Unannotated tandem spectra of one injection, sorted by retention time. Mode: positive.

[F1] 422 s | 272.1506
<p m="115.9005" h="0.06"/>
<p m="172.7957" h="0.07"/>
<p m="230.1397" h="0.50"/>
<p m="231.1244" h="0.17"/>
<p m="272.1501" h="1.00"/>

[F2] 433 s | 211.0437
<p m="119.9573" h="0.64"/>
<p m="120.9656" h="0.06"/>
<p m="137.9674" h="0.23"/>
<p m="150.0667" h="0.08"/>
<p m="151.0113" h="0.17"/>
<p m="152.0067" h="1.00"/>
<p m="168.0766" h="0.30"/>
<p m="169.0804" h="0.20"/>
<p m="169.9847" h="0.06"/>
<p m="187.9939" h="0.09"/>
<p m="194.0178" h="0.06"/>

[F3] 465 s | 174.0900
<p m="53.0456" h="0.04"/>
<p m="65.0269" h="0.06"/>
<p m="92.0376" h="0.35"/>
<p m="133.0638" h="0.33"/>
<p m="133.0728" h="0.05"/>
<p m="147.0792" h="0.09"/>
<p m="159.0660" h="0.05"/>
<p m="164.0549" h="0.04"/>
<p m="174.0901" h="1.00"/>

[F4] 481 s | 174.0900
<p m="65.0267" h="0.07"/>
<p m="68.0370" h="0.04"/>
<p m="71.8883" h="0.05"/>
<p m="81.0056" h="0.04"/>
<p m="92.0374" h="0.52"/>
<p m="94.0001" h="0.04"/>
<p m="106.0529" h="0.10"/>
<p m="132.0564" h="0.06"/>
<p m="133.0634" h="0.51"/>
<p m="136.9965" h="0.04"/>
<p m="147.0788" h="0.07"/>
<p m="174.0900" h="1.00"/>

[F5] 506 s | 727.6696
<p m="59.0611" h="1.00"/>
<p m="134.9922" h="0.07"/>
<p m="141.1123" h="0.07"/>
<p m="198.8535" h="0.07"/>
<p m="309.2219" h="0.11"/>
<p m="311.0730" h="0.08"/>
<p m="317.6900" h="0.07"/>
<p m="341.8596" h="0.06"/>
<p m="379.6665" h="0.06"/>
<p m="469.7406" h="0.06"/>
<p m="587.3660" h="0.07"/>
<p m="652.2395" h="0.07"/>
<p m="668.8503" h="0.08"/>
<p m="670.3932" h="0.07"/>

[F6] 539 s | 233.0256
<p m="64.9964" h="0.05"/>
<p m="83.0609" h="0.14"/>
<p m="87.9776" h="0.57"/>
<p m="104.0087" h="1.00"/>
<p m="105.0037" h="0.19"/>
<p m="147.0144" h="0.24"/>
<p m="150.0662" h="0.30"/>
<p m="151.0691" h="0.11"/>

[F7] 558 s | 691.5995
<p m="85.9294" h="0.05"/>
<p m="86.0639" h="0.05"/>
<p m="91.0998" h="0.05"/>
<p m="94.1142" h="0.04"/>
<p m="162.1494" h="0.05"/>
<p m="309.1796" h="0.10"/>
<p m="320.2285" h="0.05"/>
<p m="321.2401" h="1.00"/>
<p m="607.8846" h="0.05"/>
<p m="691.5997" h="0.72"/>

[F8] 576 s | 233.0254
<p m="83.0610" h="0.07"/>
<p m="87.9775" h="0.46"/>
<p m="104.0086" h="1.00"/>
<p m="105.0043" h="0.15"/>
<p m="147.0146" h="0.22"/>
<p m="150.0670" h="0.21"/>
<p m="227.8824" h="0.06"/>

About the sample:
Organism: Homo sapiens
Mass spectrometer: Q Exactive
Material: feces
Clinical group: rheumatoid arthritis
Time: visit T1
Method: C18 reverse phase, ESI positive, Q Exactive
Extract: methanol-water (1:1)
Treatment: anti-inflammatory diet
Title: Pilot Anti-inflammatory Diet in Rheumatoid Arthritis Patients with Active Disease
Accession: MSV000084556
